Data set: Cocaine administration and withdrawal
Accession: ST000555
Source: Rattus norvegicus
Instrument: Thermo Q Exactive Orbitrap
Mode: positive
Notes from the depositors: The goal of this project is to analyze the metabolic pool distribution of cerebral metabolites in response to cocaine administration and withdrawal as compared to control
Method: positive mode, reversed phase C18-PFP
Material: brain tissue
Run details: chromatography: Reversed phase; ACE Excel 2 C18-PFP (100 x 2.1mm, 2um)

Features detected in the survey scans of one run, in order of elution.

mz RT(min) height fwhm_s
144.3 3.18 3.3e4 5
705.7 3.18 3.2e4 4
967.0 3.18 3.0e4 4
95.9 3.18 1.3e5 5
736.5 3.18 8.2e4 2
826.3 3.18 4.0e4 3
717.1 3.18 3.9e4 1
793.8 3.18 3.9e4 3
806.1 3.18 3.1e4 3
981.3 3.18 3.0e4 5
503.2 3.18 2.9e4 6
263.3 3.19 8.4e4 2
826.9 3.19 5.7e4 2
960.9 3.19 5.2e4 5
661.6 3.19 4.7e4 2
359.3 3.19 4.2e4 3
712.3 3.19 3.9e4 6
769.6 3.19 3.7e4 5
765.0 3.19 3.3e4 11
884.5 3.19 3.2e4 6
931.4 3.19 2.9e4 2
850.4 3.19 2.9e4 3
583.3 3.20 1.1e5 3
319.3 3.20 1.0e5 2
839.4 3.20 6.3e4 2
361.2 3.20 5.0e4 2
907.0 3.20 4.9e4 2
232.1 3.20 4.1e4 3
947.1 3.20 3.2e4 3
515.8 3.20 3.1e4 3
815.4 3.21 9.6e4 3
816.2 3.21 8.3e4 3
914.9 3.21 5.8e4 4
908.0 3.21 5.4e4 3
912.3 3.21 4.1e4 6
874.2 3.21 3.5e4 2
362.2 3.21 3.5e4 3
143.2 3.21 3.1e4 26
792.2 3.21 1.4e5 3
785.4 3.21 1.2e5 2
588.0 3.21 7.9e4 3
917.3 3.21 4.7e4 6
936.7 3.21 4.2e4 2
645.1 3.21 3.8e4 4
831.1 3.21 3.2e4 3
698.0 3.22 8.2e4 3
926.2 3.22 4.6e4 4
780.7 3.22 4.1e4 6
941.0 3.23 8.7e4 3
809.3 3.23 8.6e4 3
770.8 3.23 6.6e4 3
495.2 3.23 4.4e4 2
582.4 3.23 4.0e4 2
726.1 3.23 3.7e4 3
496.3 3.23 3.5e4 3
709.3 3.23 3.4e4 3
767.8 3.23 3.3e4 4
704.4 3.23 4.4e4 3
250.2 3.23 4.1e4 2
811.3 3.23 3.8e4 4
287.1 3.23 3.8e4 5
706.0 3.24 1.1e5 3
893.3 3.24 6.3e4 2
315.2 3.24 6.0e4 2
808.7 3.24 3.9e4 5
931.7 3.24 3.7e4 7
722.7 3.24 3.5e4 2
550.4 3.24 3.0e4 3
911.8 3.25 6.2e4 3
678.4 3.25 6.2e4 2
638.4 3.25 5.6e4 3
718.3 3.25 4.4e4 4
550.2 3.25 4.3e4 3
903.7 3.25 4.2e4 4
812.4 3.25 3.4e4 3
820.4 3.25 3.3e4 4
316.2 3.25 3.3e4 3
892.6 3.25 1.3e5 3
632.8 3.25 8.4e4 3
194.2 3.25 6.9e4 5
904.4 3.25 3.9e4 5
263.2 3.25 3.7e4 3
864.1 3.25 3.6e4 4
412.2 3.25 3.0e4 4
746.1 3.26 7.5e4 2
598.8 3.26 4.8e4 2
177.0 3.26 4.3e4 17
723.6 3.26 4.2e4 3
860.0 3.26 4.0e4 4
750.2 3.26 3.9e4 3
858.6 3.26 3.5e4 3
968.3 3.26 3.3e4 3
688.9 3.27 9.1e4 2
902.5 3.27 5.2e4 4
748.8 3.27 3.7e4 2
207.0 3.27 3.1e4 10
860.7 3.27 8.7e4 3
903.2 3.27 7.6e4 3
248.0 3.27 6.9e4 2
193.3 3.27 3.8e4 5
893.6 3.27 3.0e4 2
757.8 3.27 2.9e4 2
764.4 3.28 3.9e4 7
569.4 3.28 3.3e4 2
547.3 3.28 3.2e4 2
291.2 3.28 3.2e4 2
901.1 3.29 1.3e5 2
732.8 3.29 1.2e5 2
731.0 3.29 6.2e4 3
799.1 3.29 4.5e4 2
275.2 3.29 3.7e4 3
303.3 3.30 5.3e4 2
894.6 3.30 4.1e4 6
338.3 3.30 3.1e4 2
218.2 3.30 9.4e4 2
621.6 3.30 6.9e4 2
743.9 3.30 6.9e4 2
880.6 3.30 3.9e4 3
141.2 3.31 4.6e4 33
810.9 3.31 2.9e4 3
278.0 3.32 5.1e4 2
918.1 3.32 4.7e4 3
462.4 3.32 4.5e4 2
231.2 3.32 3.4e4 2
245.2 3.32 3.1e4 4
648.3 3.32 3.1e4 2
150.2 3.32 1.5e5 3
769.0 3.32 7.6e4 3
214.0 3.32 7.6e4 4
809.1 3.32 3.1e4 3
753.6 3.33 9.3e4 4
280.2 3.33 5.0e4 3
914.1 3.33 4.6e4 4
782.5 3.34 1.5e5 2
187.0 3.34 6.2e4 21
350.2 3.34 5.1e4 2
914.5 3.34 4.4e4 3
213.1 3.34 4.2e4 10
761.8 3.34 4.0e4 4
594.2 3.34 3.5e4 2
682.3 3.34 3.2e4 3
807.8 3.34 3.0e4 4
727.4 3.34 2.9e4 4
197.0 3.35 1.3e5 5
342.7 3.35 4.3e4 3
814.0 3.35 4.1e4 3
818.9 3.35 4.0e4 6
317.2 3.35 2.9e4 3
788.9 3.35 7.1e4 2
702.5 3.35 4.7e4 2
175.0 3.35 4.1e4 16
343.2 3.35 3.3e4 3
378.1 3.36 5.0e4 2
703.0 3.36 4.2e4 3
754.2 3.36 4.1e4 3
897.4 3.36 3.8e4 3
707.3 3.36 3.8e4 3
708.1 3.36 3.1e4 2
803.8 3.37 1.0e5 3
839.1 3.37 9.4e4 3
802.6 3.37 8.3e4 2
948.4 3.37 6.6e4 2
377.2 3.37 6.0e4 2
840.9 3.37 4.3e4 4
616.0 3.37 3.3e4 2
765.7 3.37 3.0e4 2
645.1 3.37 6.5e4 2
877.9 3.37 6.3e4 2
896.1 3.37 5.7e4 2
859.6 3.37 5.5e4 2
840.4 3.37 3.3e4 5
788.5 3.37 3.2e4 5
591.3 3.37 3.2e4 2
892.9 3.37 3.2e4 4
315.9 3.37 3.1e4 3
805.6 3.37 2.9e4 5
837.6 3.38 6.9e4 4
896.6 3.38 5.4e4 4
791.0 3.38 4.3e4 5
99.2 3.38 4.0e4 11
292.3 3.38 3.9e4 2
144.3 3.38 3.2e4 3
837.2 3.39 8.7e4 2
184.1 3.39 8.3e4 3
756.8 3.39 5.8e4 2
656.1 3.39 5.2e4 2
828.0 3.39 3.2e4 4
949.7 3.39 2.9e4 6
761.1 3.39 7.8e4 3
874.4 3.39 6.7e4 3
244.2 3.39 5.3e4 2
847.1 3.39 3.5e4 5
95.2 3.39 3.4e4 2
772.8 3.39 3.1e4 3
944.8 3.39 3.1e4 3
994.3 3.40 3.4e4 5
269.2 3.40 3.2e4 3
890.2 3.40 3.0e4 2
372.3 3.41 4.4e4 3
263.3 3.41 4.4e4 3
740.0 3.41 3.5e4 3
884.8 3.41 3.0e4 2
881.7 3.42 8.5e4 3
469.1 3.42 7.8e4 2
208.1 3.43 5.2e4 4
923.7 3.43 3.2e4 4
209.1 3.44 3.8e4 31
258.1 3.44 3.5e4 5
870.3 3.45 4.7e4 3
977.5 3.45 3.5e4 5
327.5 3.45 3.4e4 2
985.1 3.45 3.3e4 3
635.3 3.45 2.9e4 4
130.2 3.46 1.4e5 2
166.2 3.46 1.4e5 2
449.8 3.46 8.9e4 3
326.9 3.46 5.0e4 3
689.4 3.46 3.4e4 4
352.2 3.46 3.0e4 3
975.7 3.46 2.9e4 3
446.9 3.46 9.1e4 3
657.4 3.46 7.4e4 3
851.0 3.46 6.4e4 4
821.4 3.46 5.3e4 2
771.7 3.46 5.0e4 2
607.9 3.46 5.0e4 4
580.1 3.46 4.8e4 3
424.2 3.46 4.4e4 3
687.7 3.46 4.4e4 4
611.9 3.46 4.4e4 3
776.2 3.46 4.3e4 4
309.3 3.46 4.2e4 3
581.1 3.46 4.2e4 3
416.2 3.46 4.1e4 3
316.0 3.46 4.1e4 3
733.9 3.46 4.0e4 3
615.0 3.46 3.8e4 5
609.9 3.46 3.8e4 3
271.1 3.46 3.7e4 2
970.2 3.46 3.6e4 3
750.7 3.46 3.6e4 3
768.2 3.46 3.5e4 3
330.4 3.46 3.4e4 9
976.5 3.46 2.9e4 2
563.2 3.46 2.9e4 2
602.9 3.47 1.2e5 2
449.1 3.47 1.1e5 2
726.6 3.47 9.1e4 2
423.2 3.47 9.1e4 3
605.8 3.47 8.8e4 2
603.8 3.47 8.7e4 2
270.0 3.47 8.2e4 3
725.3 3.47 7.4e4 1
312.0 3.47 7.3e4 3
331.0 3.47 7.3e4 3
425.3 3.47 6.7e4 3
632.6 3.47 6.2e4 2
579.1 3.47 6.2e4 3
311.0 3.47 6.2e4 3
602.1 3.47 6.0e4 2
610.9 3.47 5.5e4 3
796.2 3.47 5.4e4 2
240.1 3.47 5.0e4 2
659.0 3.47 4.8e4 2
313.0 3.47 4.7e4 3
277.2 3.47 4.4e4 2
444.9 3.47 4.3e4 4
219.1 3.47 4.3e4 7
295.7 3.47 4.0e4 3
749.2 3.47 4.0e4 2
468.3 3.47 3.8e4 4
952.0 3.47 3.7e4 2
426.2 3.47 3.6e4 3
895.6 3.47 3.5e4 2
436.8 3.47 3.4e4 2
935.9 3.47 3.4e4 4
920.2 3.47 3.3e4 3
679.2 3.47 3.2e4 5
812.0 3.47 3.2e4 4
299.1 3.47 3.1e4 4
993.0 3.47 3.1e4 3
914.9 3.47 3.0e4 2
857.9 3.47 3.0e4 2
854.3 3.47 3.0e4 8
780.6 3.47 2.9e4 3
690.3 3.47 2.9e4 2
717.8 3.47 2.9e4 2
604.8 3.48 1.3e5 2
136.2 3.48 1.3e5 3
134.2 3.48 1.1e5 3
766.7 3.48 1.1e5 3
202.1 3.48 1.0e5 4
250.1 3.48 9.2e4 2
359.4 3.48 9.1e4 3
362.6 3.48 8.2e4 3
315.0 3.48 8.0e4 4
255.1 3.48 7.7e4 3
241.1 3.48 6.7e4 3
382.1 3.48 6.7e4 2
607.3 3.48 6.1e4 2
882.4 3.48 6.0e4 5
314.1 3.48 6.0e4 3
133.2 3.48 5.8e4 3
657.9 3.48 5.4e4 2
795.0 3.48 5.2e4 3
298.0 3.48 5.1e4 5
578.3 3.48 5.0e4 3
332.1 3.48 4.4e4 3
704.2 3.48 4.4e4 2
427.2 3.48 4.4e4 3
811.4 3.48 3.9e4 3
137.2 3.48 3.6e4 3
892.6 3.48 3.6e4 3
782.5 3.48 3.6e4 4
759.1 3.48 3.6e4 3
592.0 3.48 3.5e4 3
414.4 3.48 3.3e4 2
748.7 3.48 3.3e4 5
450.8 3.48 3.2e4 5
443.9 3.48 3.2e4 2
888.9 3.48 3.1e4 3
659.5 3.48 3.1e4 3
257.1 3.48 3.0e4 4
376.5 3.48 1.4e5 3
884.0 3.48 1.1e5 4
446.0 3.48 1.0e5 3
767.5 3.48 9.3e4 3
415.2 3.48 6.7e4 3
883.3 3.48 6.4e4 2
741.8 3.48 5.5e4 3
601.0 3.48 5.4e4 3
835.0 3.48 5.0e4 3
437.3 3.48 4.1e4 3
759.7 3.48 4.1e4 2
394.4 3.48 3.6e4 4
353.3 3.48 3.6e4 2
215.2 3.48 3.4e4 4
840.9 3.48 3.3e4 3
319.3 3.48 3.3e4 4
564.2 3.48 3.1e4 3
661.6 3.48 2.9e4 3
849.5 3.49 1.4e5 2
289.1 3.49 4.3e4 4
860.6 3.49 4.2e4 5
750.2 3.49 4.0e4 4
797.9 3.49 3.2e4 2
330.1 3.49 2.9e4 6
919.5 3.50 3.8e4 2
786.4 3.50 2.9e4 2
588.6 3.50 9.8e4 2
260.1 3.50 7.5e4 2
117.2 3.50 4.2e4 4
214.0 3.51 6.4e4 3
350.2 3.51 4.2e4 2
140.2 3.51 2.9e4 2
218.0 3.52 8.6e4 6
851.6 3.52 4.9e4 3
210.0 3.52 3.7e4 8
696.4 3.52 9.2e4 2
348.7 3.52 7.7e4 2
846.1 3.52 3.6e4 4
859.0 3.52 3.3e4 5
963.6 3.52 3.1e4 2
686.4 3.52 2.9e4 4
357.9 3.53 1.1e5 3
896.0 3.53 6.8e4 3
685.9 3.53 3.4e4 3
962.7 3.53 3.1e4 3
631.1 3.54 9.4e4 3
872.2 3.54 3.8e4 3
390.3 3.55 9.1e4 2
416.3 3.55 6.7e4 2
399.3 3.55 3.9e4 2
209.1 3.55 4.8e4 7
208.1 3.55 4.3e4 4
261.2 3.55 4.0e4 2
969.9 3.55 3.0e4 6
378.2 3.56 3.6e4 2
824.5 3.57 5.1e4 2
204.2 3.57 1.1e5 3
207.0 3.57 3.5e4 9
306.2 3.58 1.2e5 2
343.3 3.58 9.5e4 2
372.2 3.58 4.9e4 2
344.2 3.58 4.6e4 2
304.2 3.58 4.6e4 2
224.1 3.58 4.2e4 11
848.1 3.58 3.3e4 3
970.8 3.58 3.2e4 5
835.7 3.58 3.1e4 4
759.2 3.59 3.8e4 2
872.9 3.59 3.0e4 3
370.8 3.60 1.0e5 2
740.4 3.60 6.7e4 2
329.5 3.60 3.9e4 8
968.0 3.60 3.8e4 6
362.2 3.60 3.1e4 2
914.0 3.60 5.6e4 3
892.2 3.60 5.1e4 4
868.9 3.60 4.4e4 3
